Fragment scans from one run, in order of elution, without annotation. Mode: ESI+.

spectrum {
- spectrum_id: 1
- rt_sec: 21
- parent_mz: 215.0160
116.984 5
126.113 4
127.037 4
133.012 4
137.045 8
156.041 4
170.018 6
174.098 5
174.992 6
183.018 3
193.003 11
201.023 3
211.012 4
215.015 100
}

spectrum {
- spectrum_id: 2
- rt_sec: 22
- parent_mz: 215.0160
96.919 7
113.960 8
137.037 6
173.041 4
174.994 5
192.965 8
193.003 18
201.030 6
208.996 7
213.110 8
215.015 100
}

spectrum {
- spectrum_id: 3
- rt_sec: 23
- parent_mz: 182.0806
91.036 7
95.972 7
97.966 13
113.965 8
119.047 7
123.043 16
131.973 9
134.992 8
136.074 77
141.017 11
141.958 18
159.969 48
165.052 62
182.079 100
}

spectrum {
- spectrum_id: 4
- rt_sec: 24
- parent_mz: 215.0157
80.946 7
128.072 7
131.973 5
146.964 8
162.005 11
164.908 7
164.986 6
165.010 9
174.988 6
184.019 12
190.966 10
193.006 21
215.014 100
}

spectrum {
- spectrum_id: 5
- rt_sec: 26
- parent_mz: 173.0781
86.086 6
94.066 5
110.960 4
125.954 6
130.991 7
131.929 4
132.102 7
132.890 6
137.006 5
149.037 7
149.943 8
149.996 6
155.108 6
173.078 100
}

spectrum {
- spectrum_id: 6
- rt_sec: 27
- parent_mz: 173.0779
84.921 10
84.958 4
90.947 7
100.989 6
117.971 6
132.100 6
139.004 6
144.955 8
149.941 6
150.013 5
155.106 15
162.004 7
167.954 5
173.076 100
}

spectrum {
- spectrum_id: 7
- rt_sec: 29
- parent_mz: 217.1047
85.025 7
98.975 5
119.001 6
123.942 7
128.071 8
132.952 4
133.977 7
156.958 4
174.966 10
174.997 5
192.063 6
193.000 18
211.014 15
217.105 100
}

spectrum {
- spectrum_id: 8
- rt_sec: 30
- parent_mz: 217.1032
85.029 24
128.073 5
147.115 7
159.070 11
170.119 6
173.990 6
174.996 6
193.005 3
217.105 100
}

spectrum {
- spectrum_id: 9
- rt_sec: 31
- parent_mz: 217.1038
97.991 8
100.076 6
148.930 8
149.015 5
156.960 5
162.008 7
174.988 7
189.085 5
194.144 7
199.074 5
199.137 5
217.105 100
}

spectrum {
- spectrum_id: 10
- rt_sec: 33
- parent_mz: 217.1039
84.960 9
85.026 19
114.056 7
129.067 10
130.968 10
142.084 10
156.100 9
159.064 24
163.990 12
185.058 10
192.997 13
195.017 9
211.014 8
217.103 100
}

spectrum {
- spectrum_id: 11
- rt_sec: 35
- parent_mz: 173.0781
84.959 8
86.097 5
102.970 5
110.108 8
119.086 5
130.066 5
145.001 7
149.946 8
150.012 11
154.066 8
155.969 12
161.992 8
162.012 9
173.079 100
}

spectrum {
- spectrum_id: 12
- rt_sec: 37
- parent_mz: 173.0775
94.064 9
108.022 9
109.094 8
111.115 8
125.976 9
126.951 8
131.002 9
131.921 9
131.955 13
139.968 8
150.018 14
154.981 8
162.009 22
173.079 100
}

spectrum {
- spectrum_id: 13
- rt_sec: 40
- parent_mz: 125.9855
84.959 100
102.970 10
}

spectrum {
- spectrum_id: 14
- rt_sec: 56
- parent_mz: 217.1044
84.959 6
85.022 8
114.091 7
125.098 7
129.997 6
151.024 5
159.053 7
193.005 11
211.010 6
217.104 100
}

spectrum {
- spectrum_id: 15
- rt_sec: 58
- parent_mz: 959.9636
137.044 11
187.046 11
361.354 11
510.883 6
612.902 11
668.954 7
695.306 11
746.109 10
843.724 8
845.553 8
861.909 6
923.047 12
957.983 17
959.969 100
}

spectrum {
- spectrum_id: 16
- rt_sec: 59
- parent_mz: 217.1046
100.995 4
102.973 2
130.072 3
153.021 2
165.008 4
170.109 3
177.009 6
193.001 14
195.022 4
206.028 4
211.014 5
212.953 3
215.131 3
217.104 100
}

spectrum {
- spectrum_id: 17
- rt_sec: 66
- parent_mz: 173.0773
83.090 6
84.958 28
115.038 11
115.084 6
125.985 10
130.057 5
136.919 5
138.951 5
143.995 28
144.988 6
150.014 5
162.006 15
171.061 5
173.076 100
}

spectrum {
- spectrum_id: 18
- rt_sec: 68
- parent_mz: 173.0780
84.959 29
115.035 5
120.977 5
125.988 4
128.019 5
131.930 4
132.002 4
135.943 4
143.989 9
150.014 5
155.974 6
156.977 4
162.007 13
173.076 100
}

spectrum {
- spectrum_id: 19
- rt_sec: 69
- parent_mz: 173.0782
84.959 39
85.966 6
88.952 5
117.052 8
130.999 6
131.996 6
133.971 7
143.978 6
148.973 10
150.004 7
152.950 6
162.015 8
167.972 6
173.076 100
}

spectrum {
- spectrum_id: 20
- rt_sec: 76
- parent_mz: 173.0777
84.958 32
125.989 13
131.000 6
131.933 9
142.989 8
143.998 20
149.004 5
150.011 7
150.917 3
155.106 12
155.969 6
166.990 9
173.078 100
}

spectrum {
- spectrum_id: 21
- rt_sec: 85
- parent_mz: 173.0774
79.008 6
84.960 27
111.984 5
113.020 5
126.988 5
143.994 10
147.917 5
149.019 5
149.942 9
149.965 7
155.978 5
162.003 6
167.014 5
173.077 100
}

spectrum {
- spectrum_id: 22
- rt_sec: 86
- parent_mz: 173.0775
84.959 13
109.098 5
118.922 4
125.983 14
143.994 15
144.026 3
149.941 3
150.017 13
153.971 4
154.968 3
157.004 3
162.006 6
163.010 7
173.079 100
}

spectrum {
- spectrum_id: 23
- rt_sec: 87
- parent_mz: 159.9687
97.970 27
102.968 10
113.960 41
114.039 17
115.973 14
117.978 9
128.949 14
131.971 10
141.959 36
147.966 11
149.922 12
159.967 100
}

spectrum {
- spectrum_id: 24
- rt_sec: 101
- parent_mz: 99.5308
87.004 84
96.009 100
}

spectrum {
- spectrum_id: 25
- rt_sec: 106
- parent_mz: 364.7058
86.096 15
130.099 5
155.041 6
183.143 7
188.069 6
210.034 5
234.054 6
299.157 6
308.166 44
308.667 18
355.695 8
361.852 5
363.140 6
364.707 100
}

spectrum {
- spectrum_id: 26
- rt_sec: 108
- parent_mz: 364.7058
84.084 21
170.056 23
171.115 25
175.122 18
181.093 19
217.196 19
243.108 18
274.963 20
276.129 21
289.057 26
302.155 35
308.168 65
349.140 70
364.709 100
}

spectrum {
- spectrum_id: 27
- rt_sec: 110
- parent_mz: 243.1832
97.993 7
102.092 10
182.940 6
193.144 21
196.098 5
202.104 7
203.032 5
203.123 7
206.037 4
208.986 4
217.083 6
225.099 7
234.070 6
243.185 100
}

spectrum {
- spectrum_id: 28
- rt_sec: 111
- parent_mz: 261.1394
84.035 6
86.096 37
107.015 7
131.822 7
132.027 6
132.103 42
134.956 5
150.055 5
198.112 5
223.047 5
229.124 5
233.043 5
244.126 5
261.137 100
}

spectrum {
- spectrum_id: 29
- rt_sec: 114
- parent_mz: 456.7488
86.096 6
157.098 8
158.093 3
171.113 4
175.119 3
181.092 1
183.148 5
185.090 8
232.143 3
280.161 2
298.175 11
308.165 8
364.709 4
456.752 100
}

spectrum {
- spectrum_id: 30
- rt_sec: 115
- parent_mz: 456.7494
86.094 18
157.097 66
158.093 8
180.073 8
185.092 49
232.141 30
270.183 9
283.173 8
298.176 14
329.155 11
388.865 8
413.228 9
433.704 8
456.748 100
}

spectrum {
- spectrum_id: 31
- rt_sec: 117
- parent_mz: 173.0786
75.051 10
84.959 11
116.112 7
125.989 6
129.066 5
132.004 9
143.991 13
150.011 37
155.098 6
157.992 7
162.050 10
167.017 8
169.950 7
173.077 100
}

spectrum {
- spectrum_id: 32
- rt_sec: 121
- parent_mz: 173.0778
84.959 6
88.038 9
120.025 7
131.932 9
132.002 12
132.040 9
149.941 5
150.014 26
160.065 8
168.037 6
173.078 100
}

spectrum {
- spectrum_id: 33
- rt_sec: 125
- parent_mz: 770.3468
129.099 27
172.071 23
175.106 27
217.081 20
232.120 22
233.128 15
271.140 19
274.109 15
417.215 16
418.202 27
443.150 14
505.223 19
713.295 14
770.347 100
}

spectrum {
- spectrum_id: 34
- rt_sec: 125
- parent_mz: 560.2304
84.081 8
133.063 10
203.106 10
233.162 8
331.207 9
415.851 10
450.071 10
480.770 10
509.992 12
519.488 14
537.037 11
548.490 11
553.031 9
560.237 100
}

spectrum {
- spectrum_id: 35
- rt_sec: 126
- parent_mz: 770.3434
87.098 10
120.081 12
129.102 16
144.071 14
176.109 10
199.072 17
217.078 13
271.141 19
274.107 14
289.148 21
479.780 10
554.238 10
722.285 10
770.354 100
}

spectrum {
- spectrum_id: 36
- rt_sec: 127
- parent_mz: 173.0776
84.960 3
86.102 4
108.957 3
120.995 2
121.993 3
128.105 22
132.006 6
132.100 6
132.929 4
150.013 23
156.105 10
157.003 3
168.020 3
173.078 100
}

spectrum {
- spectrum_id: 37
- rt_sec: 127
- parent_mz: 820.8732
175.109 18
217.082 7
318.140 8
346.129 14
347.105 9
370.141 8
459.240 7
464.853 8
506.222 12
556.502 8
563.965 7
568.754 8
818.090 9
820.869 100
}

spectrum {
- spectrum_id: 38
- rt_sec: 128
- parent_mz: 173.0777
86.096 13
108.988 3
114.094 4
119.012 5
128.104 10
131.912 4
131.932 3
132.005 9
143.998 3
149.943 5
150.014 16
156.105 5
168.803 4
173.078 100
}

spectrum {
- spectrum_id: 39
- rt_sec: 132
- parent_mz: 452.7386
120.079 21
148.075 13
254.169 33
263.139 67
264.144 27
282.151 13
318.363 26
350.179 29
352.094 13
361.194 31
361.701 16
370.700 13
386.079 15
452.735 100
}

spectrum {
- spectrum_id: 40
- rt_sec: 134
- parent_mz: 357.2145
115.037 9
123.114 17
143.094 25
159.074 10
176.102 10
202.110 13
216.123 37
217.128 19
241.112 11
250.154 63
327.721 13
337.223 9
355.242 13
357.216 100
}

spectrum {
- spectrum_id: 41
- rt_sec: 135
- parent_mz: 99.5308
77.999 38
79.025 52
87.002 42
90.945 29
96.010 100
}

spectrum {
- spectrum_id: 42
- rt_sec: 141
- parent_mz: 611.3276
159.087 16
183.152 20
225.166 21
253.162 17
291.173 16
548.798 36
549.301 37
600.340 20
605.843 25
606.323 21
608.313 18
608.832 19
609.305 16
611.326 100
}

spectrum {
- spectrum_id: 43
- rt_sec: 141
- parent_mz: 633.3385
89.057 14
113.062 5
133.085 11
177.114 8
240.139 5
382.219 5
480.848 6
622.349 8
622.852 8
627.712 5
630.329 24
630.848 12
631.362 15
633.340 100
}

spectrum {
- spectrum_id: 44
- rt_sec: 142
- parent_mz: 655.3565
89.058 7
133.087 14
177.112 6
408.913 4
443.236 4
497.752 4
644.355 13
644.860 11
645.362 8
652.346 20
652.873 17
653.320 4
653.379 8
655.355 100
}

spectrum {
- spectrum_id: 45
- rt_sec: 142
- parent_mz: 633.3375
87.046 8
89.058 9
133.082 15
163.107 7
221.138 10
283.177 7
351.149 7
353.251 7
622.356 9
622.849 8
630.326 37
630.836 24
631.354 9
633.342 100
}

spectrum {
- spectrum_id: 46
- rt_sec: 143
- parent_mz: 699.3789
87.043 7
89.055 10
133.085 12
177.114 8
287.149 9
393.221 5
688.393 16
688.902 5
689.404 8
696.363 26
696.879 20
697.349 5
697.406 17
699.376 100
}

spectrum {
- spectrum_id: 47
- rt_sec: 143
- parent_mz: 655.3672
99.042 25
133.086 81
195.118 35
283.172 46
340.398 23
437.403 25
463.256 24
478.236 27
590.540 27
607.493 24
644.360 35
652.337 66
652.845 100
653.390 30
}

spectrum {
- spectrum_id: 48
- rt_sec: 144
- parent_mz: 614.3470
86.096 32
132.100 11
225.171 18
245.184 11
253.167 11
383.278 18
492.254 10
534.800 14
548.801 36
549.301 36
569.355 19
605.839 29
606.338 14
614.347 100
}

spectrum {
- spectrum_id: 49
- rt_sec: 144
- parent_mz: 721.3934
89.060 5
113.059 5
133.085 13
177.114 7
277.093 4
481.260 4
525.287 5
710.404 9
710.897 11
711.417 7
718.390 22
718.903 18
719.411 26
721.392 100
}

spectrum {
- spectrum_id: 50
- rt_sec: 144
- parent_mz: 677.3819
89.058 51
133.086 75
177.111 36
219.088 30
287.155 38
393.192 29
525.284 44
626.339 31
652.821 42
666.357 41
667.374 31
674.343 100
674.889 97
675.355 83
}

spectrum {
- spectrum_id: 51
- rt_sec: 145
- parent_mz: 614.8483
86.100 39
132.101 100
200.134 55
225.173 84
231.834 41
270.194 42
340.902 38
383.277 73
493.482 41
548.794 49
549.294 88
549.800 56
550.290 68
605.848 39
}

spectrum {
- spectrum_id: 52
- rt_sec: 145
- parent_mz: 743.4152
133.086 5
177.111 9
283.180 3
415.251 3
437.243 3
481.253 4
624.368 3
732.408 3
732.899 3
733.928 3
740.388 12
740.924 13
741.423 15
743.409 100
}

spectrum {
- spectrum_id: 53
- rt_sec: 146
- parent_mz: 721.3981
89.060 17
133.084 15
134.091 6
177.113 10
277.093 5
525.295 8
710.403 8
710.897 15
718.384 13
718.897 14
719.372 6
719.413 9
719.892 5
721.396 100
}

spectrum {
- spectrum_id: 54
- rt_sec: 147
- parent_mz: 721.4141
89.056 100
128.076 61
177.113 87
316.179 48
378.995 48
463.266 61
508.892 51
644.284 51
705.931 70
710.410 67
716.387 57
718.913 84
719.416 55
719.911 52
}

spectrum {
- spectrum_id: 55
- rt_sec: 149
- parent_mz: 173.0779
84.080 13
106.024 5
112.943 4
128.017 3
130.083 5
131.929 8
131.998 4
132.956 4
149.941 5
150.010 14
150.138 5
161.127 4
167.951 5
173.078 100
}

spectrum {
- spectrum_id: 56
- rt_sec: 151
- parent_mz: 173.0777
90.904 3
94.078 3
122.018 3
128.042 3
131.929 2
132.936 3
148.008 3
149.938 3
150.012 20
150.072 3
150.091 2
159.991 3
167.949 2
173.079 100
}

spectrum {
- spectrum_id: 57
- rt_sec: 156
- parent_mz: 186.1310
81.069 10
114.969 11
127.095 23
143.021 10
144.006 11
144.992 9
145.104 32
161.096 8
161.966 14
163.114 100
167.015 10
181.109 11
181.127 24
186.130 46
}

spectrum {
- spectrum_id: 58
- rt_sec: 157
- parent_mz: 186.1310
75.025 23
98.992 11
121.125 13
137.007 11
156.976 10
163.116 100
164.115 22
165.019 14
177.016 9
180.016 9
181.001 8
181.131 13
181.953 23
186.128 18
}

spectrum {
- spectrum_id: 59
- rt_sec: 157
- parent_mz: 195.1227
135.042 35
157.007 15
166.050 11
170.943 24
184.948 11
195.123 100
}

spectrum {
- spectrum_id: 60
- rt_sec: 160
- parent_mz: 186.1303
103.053 11
121.064 9
127.088 9
130.999 7
145.100 19
163.114 100
164.119 27
174.973 9
177.008 9
181.011 10
181.102 7
181.123 29
181.952 13
186.130 59
}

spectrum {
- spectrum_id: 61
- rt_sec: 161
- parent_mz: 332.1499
114.052 5
142.050 6
160.003 41
160.058 3
184.059 8
219.097 5
220.027 15
220.074 4
221.085 3
227.202 6
307.214 4
328.914 3
330.236 3
332.150 100
}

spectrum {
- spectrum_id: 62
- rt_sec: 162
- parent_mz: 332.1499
106.998 3
130.052 6
142.050 6
149.060 4
160.003 27
161.006 7
161.030 4
161.997 5
184.062 3
220.019 12
237.928 4
307.220 3
312.196 3
332.149 100
}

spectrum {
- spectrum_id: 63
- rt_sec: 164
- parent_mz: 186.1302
77.004 8
93.037 10
97.048 11
103.057 10
125.988 12
127.097 26
128.106 11
151.046 10
154.944 14
163.115 100
167.027 10
178.988 15
181.131 45
186.129 46
}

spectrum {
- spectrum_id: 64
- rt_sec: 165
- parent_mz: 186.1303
75.025 22
127.097 17
128.075 13
134.009 10
142.087 11
145.104 49
146.954 12
161.976 14
163.116 100
163.940 13
164.041 13
166.970 14
181.127 54
186.131 71
}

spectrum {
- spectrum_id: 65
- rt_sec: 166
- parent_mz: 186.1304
75.026 27
84.957 8
95.016 10
127.089 8
128.951 8
145.106 41
152.121 11
162.005 12
163.115 100
166.984 13
168.982 12
179.078 12
181.125 60
186.132 84
}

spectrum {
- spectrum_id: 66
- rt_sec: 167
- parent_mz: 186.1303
75.024 11
95.016 10
108.047 10
119.954 12
127.091 17
135.945 10
141.021 16
159.081 9
163.008 10
163.057 13
163.114 100
165.028 11
181.126 56
186.126 77
}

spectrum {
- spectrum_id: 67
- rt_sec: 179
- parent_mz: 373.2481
83.051 14
121.098 11
148.069 10
160.071 21
174.093 53
186.099 11
200.976 12
201.104 16
208.925 10
214.186 29
230.947 10
274.925 12
342.105 12
373.253 100
}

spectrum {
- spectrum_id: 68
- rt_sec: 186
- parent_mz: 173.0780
126.967 2
131.914 2
132.002 3
138.098 3
149.943 7
150.015 15
157.024 3
173.077 100
}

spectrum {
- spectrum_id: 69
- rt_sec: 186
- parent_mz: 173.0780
104.015 5
122.015 6
130.050 4
131.928 4
132.008 4
149.937 8
150.014 32
151.012 6
173.076 100
}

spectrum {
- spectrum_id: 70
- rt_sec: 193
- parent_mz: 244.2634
83.021 2
111.985 4
179.070 4
198.977 2
202.133 4
204.084 2
217.147 5
217.982 2
224.048 3
226.078 4
244.266 100
}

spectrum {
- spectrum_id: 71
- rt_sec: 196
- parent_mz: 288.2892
80.946 6
87.043 9
132.901 5
183.173 14
211.040 9
212.984 6
227.201 6
229.083 8
266.072 11
269.064 11
288.291 100
}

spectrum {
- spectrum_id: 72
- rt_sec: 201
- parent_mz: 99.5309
86.982 22
88.025 30
96.009 100
}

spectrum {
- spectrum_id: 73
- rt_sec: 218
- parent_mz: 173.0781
131.927 5
132.008 8
149.937 4
150.013 23
151.937 4
167.947 5
173.078 100
}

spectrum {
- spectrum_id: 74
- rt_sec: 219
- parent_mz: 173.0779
113.097 2
119.000 2
130.060 5
131.028 3
131.929 4
132.006 4
132.998 6
134.999 2
149.940 13
150.012 12
154.057 2
167.951 6
171.065 2
173.078 100
}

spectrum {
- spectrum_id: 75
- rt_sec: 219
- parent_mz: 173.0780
103.078 5
131.029 5
131.919 3
131.990 2
132.886 2
132.970 3
139.987 3
143.992 4
149.937 13
150.015 11
150.900 2
151.935 5
163.045 4
173.078 100
}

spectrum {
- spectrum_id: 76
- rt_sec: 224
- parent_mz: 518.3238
86.098 6
104.107 17
120.953 5
125.000 5
184.049 4
184.074 100
185.079 7
217.081 5
411.807 4
418.922 4
457.232 4
479.212 4
516.791 5
518.328 82
}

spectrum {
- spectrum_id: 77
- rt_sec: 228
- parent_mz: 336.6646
104.114 22
159.116 22
184.071 35
236.934 28
236.985 17
240.099 19
242.002 17
259.125 19
260.870 19
274.888 28
291.147 100
296.137 29
312.070 42
317.105 28
}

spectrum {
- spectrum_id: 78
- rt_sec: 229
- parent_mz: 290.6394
86.094 55
104.108 100
118.989 36
170.997 27
184.079 55
212.189 37
240.105 67
243.974 30
246.993 36
247.079 29
255.047 48
267.110 30
277.994 39
282.132 30
}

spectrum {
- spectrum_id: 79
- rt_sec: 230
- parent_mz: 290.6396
86.094 32
131.085 34
166.968 36
169.051 38
171.014 38
183.049 51
184.075 100
216.982 53
241.998 41
250.027 33
257.957 33
272.967 38
273.009 45
289.061 47
}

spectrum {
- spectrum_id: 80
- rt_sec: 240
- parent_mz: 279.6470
86.086 19
125.000 39
131.005 19
158.131 20
167.046 21
181.028 24
184.076 100
235.165 27
237.138 24
240.099 69
243.048 17
252.920 25
255.194 16
256.964 19
}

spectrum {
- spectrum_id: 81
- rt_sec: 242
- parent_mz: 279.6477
86.098 23
104.106 28
116.008 14
124.999 27
136.931 21
154.943 13
178.009 16
180.957 19
184.072 60
186.077 14
228.981 14
240.097 100
244.039 15
251.088 12
}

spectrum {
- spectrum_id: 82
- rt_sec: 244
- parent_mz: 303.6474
86.094 16
104.107 23
118.921 20
122.004 16
125.000 36
136.932 22
180.953 32
181.026 39
184.073 86
185.079 17
216.980 27
240.097 100
277.990 17
293.968 16
}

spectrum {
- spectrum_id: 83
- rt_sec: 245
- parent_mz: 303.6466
86.099 29
105.000 31
138.166 32
161.030 33
181.966 32
184.079 31
193.994 31
216.058 63
240.101 100
244.933 27
246.989 39
255.102 37
265.104 46
265.134 29
}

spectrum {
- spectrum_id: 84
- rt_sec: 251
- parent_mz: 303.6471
86.092 26
93.071 25
104.106 75
112.991 28
125.002 18
136.930 23
158.040 20
167.047 27
180.958 32
184.073 100
198.967 34
216.980 49
240.097 41
275.934 23
}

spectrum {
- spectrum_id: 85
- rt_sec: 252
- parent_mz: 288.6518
104.107 65
105.108 55
154.943 98
158.037 57
163.987 57
172.951 88
198.961 67
210.965 94
214.938 90
227.207 100
238.997 69
240.093 75
255.997 61
279.125 61
}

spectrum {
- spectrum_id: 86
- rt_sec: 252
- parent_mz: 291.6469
104.105 50
118.923 39
149.010 22
159.038 24
162.946 59
166.061 25
167.047 38
172.951 24
180.960 22
181.024 22
184.072 100
209.156 20
223.128 21
254.996 38
}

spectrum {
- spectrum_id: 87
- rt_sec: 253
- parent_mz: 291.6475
86.095 100
93.068 55
163.953 47
167.044 40
169.051 40
177.052 33
180.959 37
184.076 100
198.966 40
225.082 37
245.021 45
253.099 48
255.123 44
283.143 39
}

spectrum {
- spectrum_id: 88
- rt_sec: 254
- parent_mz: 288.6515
135.920 14
136.929 14
140.985 15
154.940 16
159.102 14
167.150 18
181.030 15
184.071 100
188.922 28
227.182 20
251.120 17
259.088 17
270.965 15
287.136 16
}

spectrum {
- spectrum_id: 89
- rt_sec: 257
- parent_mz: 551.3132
104.107 32
115.959 9
184.073 20
198.970 7
240.095 11
342.073 7
473.189 6
502.332 14
518.331 16
520.349 7
525.987 8
528.507 7
548.281 23
551.314 100
}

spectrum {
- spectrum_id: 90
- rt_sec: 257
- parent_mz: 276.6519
104.108 33
153.022 51
167.045 38
171.136 32
184.073 100
192.960 28
221.092 30
228.957 21
229.992 26
232.207 39
240.098 70
272.173 46
275.117 41
}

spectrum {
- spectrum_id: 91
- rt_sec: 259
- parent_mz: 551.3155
104.107 41
145.120 9
180.962 14
184.072 21
192.884 8
209.933 9
369.876 9
462.805 9
503.085 8
505.242 16
526.784 9
526.998 13
546.273 11
551.315 100
}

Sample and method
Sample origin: Mus musculus
Mass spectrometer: maXis
Preparation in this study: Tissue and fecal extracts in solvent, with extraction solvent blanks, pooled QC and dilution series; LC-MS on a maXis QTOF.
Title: CalTech murine model autism study
